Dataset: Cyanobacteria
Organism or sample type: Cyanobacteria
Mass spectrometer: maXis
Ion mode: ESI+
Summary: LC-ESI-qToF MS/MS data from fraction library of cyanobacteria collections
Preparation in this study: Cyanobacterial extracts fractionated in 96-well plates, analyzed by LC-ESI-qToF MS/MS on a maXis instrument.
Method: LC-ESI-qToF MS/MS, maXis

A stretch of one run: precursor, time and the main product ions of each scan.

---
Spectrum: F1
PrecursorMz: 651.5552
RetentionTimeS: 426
productMz: [337.270, 338.276, 139.080, 337.327, 632.419, 133.063, 351.192, 193.116, 209.099, 584.821, 527.248, 473.274, 424.881, 231.138, 426.844, 450.824, 168.109, 179.116, 465.237, 390.270, 458.326, 591.249]
int: [999, 206, 100, 98, 97, 95, 93, 91, 88, 86, 84, 83, 81, 79, 77, 77, 76, 76, 76, 74, 74, 74]

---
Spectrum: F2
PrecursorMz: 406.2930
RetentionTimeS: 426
productMz: [406.292, 403.246, 338.284, 404.247, 121.104, 403.157, 237.159, 325.084, 359.211, 379.222, 208.156, 140.959, 311.162, 362.027, 303.234, 339.248, 342.069, 364.675, 132.093, 273.002, 321.206, 391.269]
int: [999, 314, 125, 118, 95, 94, 91, 89, 83, 78, 74, 71, 71, 71, 69, 68, 68, 68, 66, 66, 66, 65]

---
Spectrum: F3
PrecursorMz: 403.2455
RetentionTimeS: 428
productMz: [403.246, 400.305, 128.069, 243.142, 130.077, 311.232, 385.207, 129.993, 337.271, 366.300, 400.272, 189.089, 401.324, 101.946, 178.906, 400.694, 293.113, 337.853, 345.157, 181.948, 189.916, 376.313]
int: [999, 90, 76, 74, 73, 71, 71, 70, 68, 68, 68, 66, 65, 63, 63, 63, 62, 62, 60, 58, 57, 57]

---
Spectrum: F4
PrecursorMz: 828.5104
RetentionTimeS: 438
productMz: [828.510, 709.447, 704.386, 766.515, 710.458, 784.487, 349.174, 811.499, 288.923, 561.230, 671.299, 767.504, 785.488, 290.173, 301.138, 492.188, 628.388, 705.398, 825.461, 283.972, 766.363, 767.680]
int: [999, 47, 29, 29, 28, 23, 22, 20, 20, 18, 18, 17, 17, 16, 16, 16, 16, 16, 15, 15, 15, 15]

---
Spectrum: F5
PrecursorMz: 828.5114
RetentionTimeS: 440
productMz: [828.507, 709.458, 811.507, 766.504, 810.532, 466.256, 812.504, 705.394, 727.456, 386.230, 704.387, 290.176, 420.923, 295.164, 342.147, 560.871, 727.689, 233.155, 291.171, 729.816, 782.938, 145.065]
int: [999, 32, 25, 20, 17, 17, 17, 16, 15, 15, 14, 14, 14, 14, 13, 13, 13, 13, 13, 13, 13, 12]

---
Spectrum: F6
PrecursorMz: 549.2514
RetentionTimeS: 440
productMz: [549.245, 534.220, 503.224, 488.243, 489.228, 505.227, 517.215, 532.247, 531.237, 461.201, 339.266, 535.231, 516.214, 547.388, 546.373, 343.145, 446.236, 515.231, 529.262, 521.204, 225.060, 236.014]
int: [999, 205, 137, 128, 114, 114, 110, 110, 104, 98, 91, 90, 86, 77, 74, 73, 73, 73, 72, 71, 69, 69]

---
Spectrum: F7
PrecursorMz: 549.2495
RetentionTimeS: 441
productMz: [549.246, 488.226, 517.225, 531.238, 486.238, 487.253, 488.263, 519.191, 287.248, 475.233, 501.319, 247.128, 335.669, 476.266, 504.273, 226.146, 251.955, 362.906, 517.272, 391.198, 452.986, 477.257]
int: [999, 159, 150, 145, 143, 138, 126, 115, 107, 107, 91, 86, 86, 86, 84, 82, 82, 80, 80, 79, 79, 79]

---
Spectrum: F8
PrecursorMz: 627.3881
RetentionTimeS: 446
productMz: [262.179, 392.311, 325.269, 625.372, 627.384, 450.711, 288.923, 623.677, 574.267, 122.060, 226.182, 117.075, 263.194, 393.324, 524.304, 353.083, 271.269, 359.242, 158.131, 168.042, 226.943, 624.385]
int: [999, 442, 381, 190, 160, 141, 134, 127, 125, 123, 116, 113, 109, 109, 109, 106, 104, 104, 102, 102, 102, 102]

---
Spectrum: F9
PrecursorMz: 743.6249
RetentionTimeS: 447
productMz: [374.303, 375.304, 392.314, 376.319, 393.302, 262.176, 319.295, 376.982, 313.058, 188.799, 534.281, 183.954, 228.198, 343.245, 312.161, 352.321, 142.170, 506.363, 650.364, 630.285, 196.165, 537.377]
int: [999, 176, 153, 110, 52, 49, 47, 35, 32, 30, 30, 28, 28, 28, 27, 27, 27, 26, 26, 26, 25, 25]

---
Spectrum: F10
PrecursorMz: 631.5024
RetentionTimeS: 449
productMz: [262.176, 392.317, 263.180, 393.319, 136.985, 628.375, 146.076, 595.279, 278.063, 430.265, 391.025, 220.935, 361.221, 236.807, 265.151, 374.294, 505.391, 135.008, 375.318, 293.110, 223.109, 261.183]
int: [999, 562, 215, 152, 93, 93, 75, 74, 71, 71, 67, 66, 66, 65, 63, 63, 63, 61, 61, 59, 58, 58]

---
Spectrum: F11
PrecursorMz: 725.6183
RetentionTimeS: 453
productMz: [374.300, 375.302, 376.300, 377.317, 374.365, 663.384, 113.005, 226.948, 175.109, 544.271, 375.178, 653.467, 377.433, 177.126, 700.284, 375.247, 371.210, 567.341, 674.286, 685.870, 82.953, 120.987]
int: [999, 337, 71, 43, 41, 39, 35, 35, 34, 34, 33, 33, 32, 31, 31, 29, 29, 28, 28, 28, 28, 28]

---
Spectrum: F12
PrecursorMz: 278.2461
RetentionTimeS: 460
productMz: [278.245, 147.146, 220.917, 248.089, 230.911, 221.116, 275.983, 149.020, 276.115]
int: [999, 95, 89, 89, 79, 77, 75, 71, 69]

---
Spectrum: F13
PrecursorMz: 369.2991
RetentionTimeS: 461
productMz: [369.297, 367.215, 326.216, 354.190, 123.120, 141.071, 275.064, 115.044, 367.188, 121.066, 123.014, 213.128, 186.188, 362.171, 325.206, 367.350]
int: [999, 104, 80, 71, 68, 63, 60, 59, 59, 55, 54, 51, 50, 50, 44, 39]

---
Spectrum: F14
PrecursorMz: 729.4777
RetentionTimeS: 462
productMz: [729.478, 616.393, 617.394, 369.289, 727.466, 211.110, 587.375, 682.478, 138.084, 184.154, 274.184, 503.313, 725.323, 387.225, 618.396, 339.061, 519.337, 682.889, 318.164, 676.424, 689.928, 179.100]
int: [999, 400, 225, 144, 140, 78, 78, 77, 73, 73, 73, 73, 73, 71, 71, 70, 70, 67, 66, 66, 66, 64]

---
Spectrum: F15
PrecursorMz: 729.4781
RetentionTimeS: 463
productMz: [729.473, 616.392, 617.391, 618.393, 234.108, 727.458, 519.343, 388.265, 318.046, 231.098, 145.098, 100.052, 596.890, 218.083, 535.209, 157.071, 252.114, 668.320, 727.529, 164.151, 401.244, 619.442]
int: [999, 324, 194, 92, 89, 78, 59, 54, 43, 43, 41, 40, 38, 35, 35, 34, 34, 34, 34, 32, 32, 32]

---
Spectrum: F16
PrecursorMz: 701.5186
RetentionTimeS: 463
productMz: [701.515, 369.300, 370.299, 369.345, 413.241, 625.834, 669.349, 319.122, 226.952, 189.178, 604.475, 167.088, 449.223, 161.133, 699.434, 134.118, 285.140, 343.222, 427.198, 586.400, 215.075, 179.103]
int: [999, 382, 228, 137, 114, 103, 103, 99, 97, 93, 93, 91, 91, 89, 89, 87, 87, 87, 87, 87, 85, 82]

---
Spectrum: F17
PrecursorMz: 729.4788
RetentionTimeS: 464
productMz: [729.476, 616.390, 617.397, 727.456, 369.296, 370.295, 387.251, 234.104, 520.335, 105.072, 252.114, 618.391, 678.344, 344.207, 475.788, 557.190, 562.805, 624.271, 710.534, 378.923, 405.145, 503.334]
int: [999, 148, 106, 106, 52, 40, 38, 30, 30, 29, 28, 26, 24, 23, 23, 23, 22, 22, 22, 21, 21, 21]

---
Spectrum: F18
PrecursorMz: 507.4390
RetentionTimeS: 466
productMz: [507.435, 505.408, 369.298, 505.337, 301.188, 479.720, 505.824, 155.107, 325.198, 167.140, 392.730, 430.251, 197.125, 505.766, 347.253, 213.087, 234.951, 243.086, 343.167, 451.859, 244.145, 271.166]
int: [999, 155, 126, 107, 96, 96, 96, 93, 93, 89, 89, 87, 85, 82, 80, 78, 78, 78, 78, 78, 77, 77]

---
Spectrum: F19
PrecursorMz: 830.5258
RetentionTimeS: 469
productMz: [830.528, 704.381, 217.083, 448.233, 711.486, 119.012, 375.245, 203.006, 501.328, 214.962, 551.349, 334.070, 380.184, 785.818, 241.182, 424.904, 569.312, 813.477, 198.046, 231.187, 416.948, 769.523]
int: [999, 187, 139, 131, 125, 120, 118, 104, 104, 95, 95, 93, 93, 91, 87, 87, 87, 85, 83, 81, 81, 81]

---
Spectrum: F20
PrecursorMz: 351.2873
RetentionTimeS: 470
productMz: [351.287, 349.188, 335.301, 109.103, 245.260, 326.140, 141.004, 207.135, 228.110, 327.162, 343.071, 91.052, 333.275, 162.099, 133.104, 279.246, 312.157, 214.994, 275.259, 280.254, 142.158, 256.179]
int: [999, 155, 86, 68, 63, 57, 56, 56, 54, 52, 52, 50, 50, 48, 46, 45, 45, 44, 44, 44, 42, 42]

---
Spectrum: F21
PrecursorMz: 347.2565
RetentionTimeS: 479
productMz: [347.256, 315.229, 316.231, 263.236, 345.117, 345.148, 326.121, 162.980, 233.079, 287.123, 345.187, 304.266, 327.173, 345.201, 243.860, 286.311, 329.694, 331.105, 204.110, 219.099, 292.259, 185.038]
int: [999, 599, 195, 97, 96, 90, 83, 67, 63, 63, 61, 60, 59, 59, 56, 55, 55, 53, 52, 52, 51, 48]

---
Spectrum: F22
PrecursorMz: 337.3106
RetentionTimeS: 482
productMz: [337.311, 319.304, 266.069, 335.167, 135.121, 147.018, 105.066, 179.176, 251.954, 315.971, 127.150, 247.250, 109.084, 291.297, 247.229, 334.373, 270.889, 275.055, 278.240]
int: [999, 132, 110, 108, 106, 91, 89, 89, 88, 88, 82, 82, 73, 73, 71, 71, 69, 67, 65]

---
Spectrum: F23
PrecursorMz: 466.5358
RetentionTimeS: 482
productMz: [466.534, 450.208, 232.163, 263.110, 413.417, 464.321, 253.175, 242.283, 270.313, 328.900, 394.853, 207.142, 147.115, 358.786, 427.681, 464.381, 464.715, 381.187, 464.192, 123.120, 177.109, 317.157]
int: [999, 94, 89, 87, 85, 84, 82, 80, 76, 74, 73, 71, 69, 69, 69, 69, 69, 67, 67, 65, 65, 65]

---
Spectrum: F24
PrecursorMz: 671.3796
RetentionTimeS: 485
productMz: [671.379, 376.316, 638.352, 421.241, 669.449, 251.177, 466.221, 667.354, 345.164, 293.300, 326.172, 322.355, 507.146, 178.124, 293.147, 147.117, 331.242, 343.090, 667.503, 217.080, 651.490, 535.187]
int: [999, 564, 446, 359, 333, 318, 297, 297, 292, 287, 272, 266, 266, 256, 256, 246, 246, 246, 246, 241, 241, 236]

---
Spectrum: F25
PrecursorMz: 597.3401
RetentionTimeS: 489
productMz: [597.341, 595.379, 525.281, 309.250, 121.108, 191.182, 576.431, 328.234, 345.240, 171.114, 391.220, 203.183, 181.107, 277.073, 292.270, 327.246, 486.811, 387.654, 484.338, 205.193, 268.161, 319.138]
int: [999, 205, 77, 76, 73, 73, 70, 68, 67, 66, 66, 64, 63, 63, 63, 63, 63, 61, 61, 60, 60, 60]

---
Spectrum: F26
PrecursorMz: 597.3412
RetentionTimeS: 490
productMz: [597.341, 595.379, 244.090, 520.669, 320.241, 594.804, 379.010, 234.120, 324.651, 499.286, 149.062, 593.384, 215.065, 365.235, 191.070, 305.175, 313.259, 577.434, 158.960, 347.145, 559.210, 594.382]
int: [999, 108, 24, 21, 21, 20, 20, 19, 19, 19, 18, 18, 18, 18, 17, 17, 17, 17, 16, 16, 16, 16]

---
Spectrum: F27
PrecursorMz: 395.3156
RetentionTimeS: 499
productMz: [395.313, 393.211, 377.318, 235.119, 378.336, 141.961, 149.135, 125.133, 163.115, 298.793, 378.409, 231.084, 357.708, 140.974, 286.213, 254.113, 269.230, 347.165, 235.070, 245.170, 278.894, 339.710]
int: [999, 189, 153, 52, 52, 50, 50, 48, 48, 48, 48, 47, 46, 45, 45, 43, 42, 42, 41, 41, 41, 41]

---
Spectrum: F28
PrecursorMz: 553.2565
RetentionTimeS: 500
productMz: [553.257, 551.355, 550.248, 551.254, 419.182, 551.447, 509.348, 253.032, 549.247, 486.902, 237.138, 549.841, 243.944, 253.165, 477.214, 509.224, 207.104, 303.144, 355.265, 505.812, 535.920, 332.686]
int: [999, 406, 166, 70, 65, 64, 62, 60, 59, 58, 51, 51, 50, 50, 50, 50, 49, 49, 49, 49, 49, 48]

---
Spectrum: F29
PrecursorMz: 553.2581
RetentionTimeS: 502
productMz: [553.254, 551.348, 551.397, 419.185, 358.665, 331.144, 357.151, 267.164, 358.198, 339.142, 285.107, 301.148, 309.116, 478.245, 137.136, 386.778, 519.375, 146.122, 471.220, 184.129, 141.071, 379.176]
int: [999, 152, 103, 69, 56, 55, 51, 49, 49, 47, 45, 45, 45, 45, 44, 44, 44, 42, 42, 41, 40, 40]

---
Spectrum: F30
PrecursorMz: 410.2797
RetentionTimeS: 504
productMz: [410.279, 125.985, 241.207, 319.817, 352.279, 145.101, 389.261, 187.145, 267.132, 265.968, 149.023, 374.317, 399.784, 117.087, 377.318, 285.188, 308.071, 245.186, 375.731, 408.305]
int: [999, 77, 77, 74, 73, 71, 71, 70, 70, 68, 66, 66, 65, 63, 63, 62, 60, 58, 55, 55]

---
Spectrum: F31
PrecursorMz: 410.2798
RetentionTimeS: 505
productMz: [410.280, 374.306, 375.297, 203.031, 381.209, 394.263, 384.242, 343.256, 353.228, 408.330, 285.184, 119.092, 354.212, 319.304, 358.733, 217.030, 298.112, 313.213, 390.293, 397.280, 284.821, 408.236]
int: [999, 55, 29, 24, 22, 21, 21, 20, 20, 20, 19, 18, 18, 17, 17, 16, 16, 16, 16, 16, 16, 16]

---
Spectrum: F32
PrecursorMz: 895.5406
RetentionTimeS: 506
productMz: [895.541, 696.418, 823.518, 469.268, 226.953, 698.433, 893.414, 549.267, 893.477, 893.362, 504.376, 735.332, 270.993, 427.190, 466.526, 552.316, 203.136, 559.952, 621.089, 729.396, 362.935, 891.474]
int: [999, 88, 77, 75, 69, 61, 60, 59, 59, 55, 51, 51, 50, 50, 50, 50, 49, 49, 48, 47, 46, 45]

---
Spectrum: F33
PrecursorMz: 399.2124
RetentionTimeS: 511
productMz: [399.211, 125.064, 397.306, 355.243, 356.655, 372.213, 268.108, 321.238, 329.235, 371.733, 387.425, 156.136, 157.099, 367.386, 396.376, 364.352, 109.067, 201.074, 209.114, 367.261, 359.238, 382.691]
int: [999, 17, 16, 13, 12, 12, 12, 12, 12, 11, 11, 11, 11, 11, 11, 11, 11, 11, 11, 11, 10, 10]

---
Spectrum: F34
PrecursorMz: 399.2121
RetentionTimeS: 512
productMz: [399.211, 345.690, 365.375, 341.172, 186.103, 150.128, 350.204, 366.193, 375.993, 381.302, 343.233, 395.877, 323.253, 357.136, 396.380, 127.152, 190.127, 187.093, 287.204, 388.251, 151.049, 264.153]
int: [999, 20, 19, 17, 16, 16, 16, 15, 14, 14, 14, 14, 14, 14, 13, 13, 13, 12, 12, 12, 12, 12]

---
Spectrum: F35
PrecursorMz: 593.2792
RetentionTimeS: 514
productMz: [593.272, 591.358, 591.436, 345.198, 432.211, 533.259, 49.974, 402.186, 215.117, 307.194, 309.039, 572.969, 518.237, 262.145, 288.244, 128.080, 303.109, 415.202, 589.407, 301.216, 405.285, 447.214]
int: [999, 169, 136, 122, 114, 114, 112, 110, 108, 106, 100, 100, 96, 94, 94, 92, 92, 92, 88, 86, 86, 86]

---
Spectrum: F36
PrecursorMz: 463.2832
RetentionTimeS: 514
productMz: [463.279, 270.309, 373.207, 217.200, 393.200, 438.752, 452.262, 406.159, 438.298, 209.024, 167.086, 263.093, 393.327, 433.279, 126.092, 422.742, 443.329, 460.801, 188.047, 200.969, 137.055, 172.065]
int: [999, 637, 580, 516, 467, 451, 435, 427, 427, 403, 379, 370, 370, 370, 362, 362, 354, 354, 346, 338, 330, 330]

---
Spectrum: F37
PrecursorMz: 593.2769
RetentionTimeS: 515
productMz: [593.275, 533.254, 461.230, 590.420, 460.228, 534.259, 173.082, 505.223, 590.346, 591.385, 447.208, 389.185, 408.238, 191.181, 535.269, 564.229, 250.188, 532.575, 149.094, 409.270, 462.240, 204.048]
int: [999, 150, 81, 67, 58, 49, 47, 42, 42, 37, 34, 33, 33, 32, 32, 32, 31, 30, 30, 30, 29, 28]

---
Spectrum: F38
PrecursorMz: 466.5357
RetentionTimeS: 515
productMz: [466.534, 463.295, 214.262, 463.779, 330.822, 314.221, 336.669, 444.700, 398.233, 242.285, 243.114, 97.968, 425.189, 196.115, 364.120, 226.951, 283.171, 382.146, 231.208, 268.199, 362.338, 197.975]
int: [999, 122, 105, 103, 86, 82, 82, 82, 79, 77, 76, 74, 74, 72, 70, 69, 69, 67, 65, 65, 65, 64]

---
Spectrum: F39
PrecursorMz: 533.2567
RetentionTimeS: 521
productMz: [533.252, 515.240, 531.297, 500.215, 531.347, 344.245, 253.155, 501.226, 514.254, 518.229, 178.082, 499.201, 520.338, 531.261, 200.118, 470.201, 505.294, 277.182, 444.206, 517.291, 201.221, 463.904]
int: [999, 212, 198, 142, 123, 103, 100, 98, 98, 95, 93, 92, 92, 92, 87, 83, 83, 82, 82, 82, 80, 80]

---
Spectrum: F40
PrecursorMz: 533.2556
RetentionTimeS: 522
productMz: [533.254, 515.242, 516.246, 500.223, 501.223, 486.212, 487.250, 517.256, 459.250, 505.255, 471.255, 461.228, 531.341, 477.260, 460.270, 530.524, 489.218, 456.232, 445.233, 502.225, 499.201, 496.295]
int: [999, 262, 135, 84, 76, 57, 45, 38, 31, 31, 29, 27, 26, 25, 24, 23, 22, 22, 20, 20, 20, 19]

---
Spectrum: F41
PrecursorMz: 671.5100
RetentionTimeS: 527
productMz: [671.505, 262.138, 433.092, 430.285, 669.371, 182.069, 143.149, 503.278, 267.163, 397.303, 647.306, 207.184, 226.948, 669.497, 259.949, 405.245, 583.214, 631.233, 109.100, 172.127, 401.141, 472.365]
int: [999, 69, 69, 62, 61, 60, 59, 59, 57, 56, 56, 55, 55, 55, 54, 54, 53, 53, 51, 51, 51, 51]

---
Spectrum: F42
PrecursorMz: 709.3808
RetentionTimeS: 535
productMz: [618.328, 634.320, 635.316, 513.229, 420.274, 181.085, 474.225, 577.882, 643.478, 510.864, 671.963, 473.241, 515.244, 625.332, 643.395, 308.192, 208.102, 393.086, 470.843, 525.402, 235.070, 526.255]
int: [999, 780, 595, 388, 366, 300, 295, 295, 289, 284, 279, 273, 273, 273, 273, 268, 262, 251, 251, 246, 240, 240]

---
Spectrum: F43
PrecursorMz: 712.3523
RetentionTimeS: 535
productMz: [712.348, 634.314, 618.318, 635.327, 487.237, 473.243, 503.240, 619.329, 662.304, 710.469, 694.336, 422.240, 636.330, 261.163, 459.252, 226.953, 314.204, 516.223, 297.182, 624.328, 695.352, 637.319]
int: [999, 521, 430, 320, 248, 221, 209, 194, 165, 147, 130, 128, 124, 122, 122, 116, 110, 110, 108, 105, 105, 99]

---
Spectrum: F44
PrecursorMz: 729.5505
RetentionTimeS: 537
productMz: [729.547, 710.335, 727.466, 711.340, 712.325, 397.325, 447.248, 634.313, 711.445, 433.325, 725.495, 414.185, 487.209, 357.279, 501.246, 723.342, 279.236, 291.147, 481.807, 502.247, 398.320, 635.318]
int: [999, 253, 220, 145, 77, 75, 65, 64, 61, 60, 59, 55, 55, 54, 53, 53, 50, 50, 50, 50, 49, 49]

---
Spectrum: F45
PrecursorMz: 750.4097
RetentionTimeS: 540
productMz: [709.378, 710.384, 711.378, 397.324, 712.380, 693.350, 713.377, 245.082, 610.928, 119.049, 216.918, 243.933, 183.120, 189.129, 521.463, 705.313, 268.036, 288.923, 505.261, 695.343, 732.334, 321.070]
int: [999, 534, 532, 147, 121, 100, 87, 84, 75, 71, 68, 68, 67, 67, 67, 67, 66, 63, 59, 59, 59, 58]

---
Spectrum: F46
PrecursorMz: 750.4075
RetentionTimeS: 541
productMz: [709.378, 710.384, 711.377, 712.374, 397.324, 653.324, 220.934, 245.107, 317.057, 183.061, 374.307, 242.292, 281.228, 413.220, 575.339, 605.302, 226.948, 376.332, 488.346, 447.146, 727.408, 693.346]
int: [999, 523, 402, 232, 94, 88, 73, 64, 63, 60, 60, 59, 57, 57, 57, 57, 56, 56, 56, 55, 55, 52]

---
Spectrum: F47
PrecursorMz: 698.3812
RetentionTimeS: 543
productMz: [698.375, 226.952, 390.331, 298.176, 501.144, 239.253, 507.276, 695.404, 663.902, 515.887, 269.187, 561.101, 195.105, 696.459, 259.166, 378.838, 458.210, 684.381, 299.178, 391.368, 332.318, 511.178]
int: [999, 105, 84, 71, 69, 65, 62, 60, 59, 53, 51, 49, 48, 48, 47, 46, 46, 46, 45, 45, 44, 44]

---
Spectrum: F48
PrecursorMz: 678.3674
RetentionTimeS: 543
productMz: [678.361, 676.397, 600.334, 585.341, 584.334, 601.340, 577.327, 578.322, 473.238, 676.456, 487.242, 557.252, 675.453, 416.240, 590.343, 226.945, 576.222, 586.345, 175.119, 475.254, 321.163, 413.207]
int: [999, 775, 575, 370, 361, 257, 222, 183, 178, 172, 141, 135, 135, 131, 128, 126, 126, 126, 122, 122, 120, 120]

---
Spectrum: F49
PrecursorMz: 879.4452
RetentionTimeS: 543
productMz: [879.437, 877.445, 730.353, 503.374, 231.135, 571.307, 294.942, 265.095, 875.479, 361.270, 729.401, 861.607, 158.967, 264.920, 509.290, 226.953, 527.163, 174.088, 270.099, 404.337, 876.592, 354.897]
int: [999, 860, 58, 57, 53, 53, 51, 50, 49, 48, 48, 48, 46, 45, 45, 44, 44, 43, 43, 43, 43, 42]

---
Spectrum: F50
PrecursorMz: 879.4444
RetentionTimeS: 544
productMz: [879.439, 877.441, 226.949, 509.569, 447.255, 470.420, 568.082, 390.324, 158.962, 371.187, 635.335, 279.197, 135.079, 288.193, 332.297, 545.117, 690.345, 809.378, 425.123, 289.295, 405.205, 871.468]
int: [999, 939, 100, 59, 57, 49, 48, 46, 44, 44, 44, 43, 42, 42, 41, 41, 40, 40, 40, 39, 39, 39]

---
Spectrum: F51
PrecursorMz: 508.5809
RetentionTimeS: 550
productMz: [508.581, 177.087, 268.304, 256.298, 416.282, 505.192, 505.347, 506.413, 156.113, 226.955, 293.209, 506.332, 449.803, 506.528, 251.260, 437.245, 474.314, 489.827, 327.191]
int: [999, 104, 104, 99, 99, 99, 99, 97, 90, 90, 90, 90, 88, 88, 86, 86, 86, 84, 79]

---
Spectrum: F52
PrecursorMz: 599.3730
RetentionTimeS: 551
productMz: [599.373, 596.386, 597.377, 127.038, 595.376, 259.116, 527.408, 425.214, 207.104, 150.133, 520.342, 191.180, 488.841, 416.298, 437.227, 516.364, 544.413, 565.241, 213.125, 580.465, 219.117, 385.215]
int: [999, 272, 124, 100, 93, 86, 86, 85, 81, 80, 80, 76, 76, 75, 75, 75, 75, 73, 71, 71, 70, 70]

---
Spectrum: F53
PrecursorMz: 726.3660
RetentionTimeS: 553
productMz: [726.364, 634.318, 618.314, 709.340, 619.327, 515.244, 711.352, 563.376, 723.503, 207.135, 172.083, 412.250, 574.427, 724.529, 216.089, 385.233, 291.221, 620.311, 662.411, 132.989, 515.860, 662.313]
int: [999, 258, 156, 134, 130, 119, 105, 99, 99, 91, 86, 84, 84, 84, 83, 83, 80, 80, 76, 75, 75, 75]

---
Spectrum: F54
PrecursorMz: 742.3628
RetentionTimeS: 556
productMz: [724.350, 725.357, 634.323, 742.361, 651.317, 635.323, 503.239, 578.312, 502.235, 252.878, 268.842, 726.363, 698.349, 650.313, 623.318, 362.922, 460.268, 501.226, 603.254, 421.240, 378.301, 353.169]
int: [999, 439, 428, 421, 343, 266, 174, 135, 128, 121, 119, 119, 117, 111, 106, 105, 99, 99, 97, 95, 92, 86]

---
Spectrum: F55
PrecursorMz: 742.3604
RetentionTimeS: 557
productMz: [724.347, 725.350, 742.363, 634.318, 726.352, 635.319, 501.225, 651.312, 503.238, 513.231, 650.320, 636.331, 385.227, 595.331, 167.107, 597.347, 580.329, 465.229, 487.223, 633.304, 421.229, 420.283]
int: [999, 445, 367, 281, 116, 93, 85, 81, 67, 56, 55, 55, 46, 40, 37, 37, 33, 32, 32, 32, 31, 31]

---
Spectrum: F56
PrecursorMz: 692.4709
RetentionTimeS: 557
productMz: [692.471, 636.330, 637.337, 226.950, 216.922, 665.332, 226.089, 689.429, 227.960, 288.920, 689.348, 664.336, 461.236, 268.180, 474.247, 291.106, 582.994, 690.434, 390.309, 458.241, 513.825, 311.289]
int: [999, 481, 251, 100, 99, 95, 87, 86, 84, 79, 76, 75, 70, 68, 68, 67, 67, 67, 66, 66, 66, 63]

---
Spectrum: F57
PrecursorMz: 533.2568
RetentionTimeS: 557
productMz: [533.256, 506.259, 531.317, 505.255, 490.232, 363.176, 461.314, 504.211, 282.050, 453.296, 133.088, 529.809, 428.240, 270.325, 237.141, 531.515, 477.236, 505.311, 522.178, 531.272, 430.178, 445.209]
int: [999, 220, 177, 170, 119, 117, 114, 106, 105, 101, 92, 92, 87, 83, 81, 81, 78, 78, 78, 78, 76, 76]

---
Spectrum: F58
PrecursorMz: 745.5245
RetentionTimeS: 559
productMz: [745.519, 709.378, 724.348, 742.357, 725.350, 635.322, 710.367, 743.491, 624.324, 489.231, 726.370, 728.482, 385.225, 228.149, 693.341, 503.239, 634.306, 286.162, 226.933, 149.095, 335.165, 431.267]
int: [999, 350, 251, 129, 105, 79, 69, 61, 56, 55, 52, 50, 50, 44, 44, 43, 42, 41, 37, 36, 36, 35]

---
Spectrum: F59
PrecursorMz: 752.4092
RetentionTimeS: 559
productMz: [709.376, 711.376, 710.378, 712.378, 693.350, 713.372, 695.331, 348.210, 271.146, 655.318, 750.402, 749.620, 630.607, 280.127, 388.713, 715.492, 135.079, 653.330, 226.948, 684.422, 326.193, 710.019]
int: [999, 724, 594, 403, 149, 102, 55, 51, 48, 48, 44, 44, 43, 42, 41, 41, 40, 40, 39, 39, 38, 38]

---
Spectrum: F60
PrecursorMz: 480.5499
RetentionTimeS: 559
productMz: [480.547, 359.365, 254.303, 418.765, 454.189, 478.292, 257.298, 412.763, 361.175, 226.154, 179.905, 327.208, 463.409, 393.164, 233.102, 107.046, 429.735, 303.874, 136.119, 208.185, 386.179, 448.430]
int: [999, 131, 111, 111, 110, 107, 106, 102, 98, 96, 92, 92, 92, 90, 84, 82, 80, 76, 74, 74, 72, 72]

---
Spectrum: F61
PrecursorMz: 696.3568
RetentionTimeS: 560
productMz: [696.354, 636.330, 637.335, 664.327, 665.329, 638.336, 666.335, 608.328, 473.232, 474.238, 692.376, 461.239, 515.246, 620.339, 693.376, 694.511, 639.351, 475.244, 601.338, 516.239, 600.329, 462.267]
int: [999, 955, 525, 436, 259, 117, 96, 66, 66, 47, 42, 39, 34, 33, 33, 31, 30, 29, 28, 26, 26, 25]

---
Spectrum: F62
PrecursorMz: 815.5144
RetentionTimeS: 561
productMz: [815.513, 242.014, 593.272, 362.933, 164.102, 474.396, 811.567, 179.058, 132.989, 226.947, 456.838, 149.089, 244.009, 367.715, 507.335, 252.871, 273.120, 449.823, 203.147, 244.037, 592.296, 812.491]
int: [999, 153, 149, 110, 104, 104, 102, 100, 98, 98, 98, 96, 96, 96, 96, 94, 94, 92, 90, 90, 90, 90]

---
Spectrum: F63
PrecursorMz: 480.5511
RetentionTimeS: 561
productMz: [480.550, 307.128, 478.406, 136.113, 297.121, 315.108, 411.339, 357.167, 477.245, 136.090, 458.220, 133.100, 213.131, 284.224, 411.726, 433.280, 462.208, 228.276, 379.126, 282.050, 149.130, 243.226]
int: [999, 97, 97, 90, 87, 84, 80, 77, 77, 75, 75, 74, 74, 74, 74, 70, 70, 69, 69, 67, 65, 65]
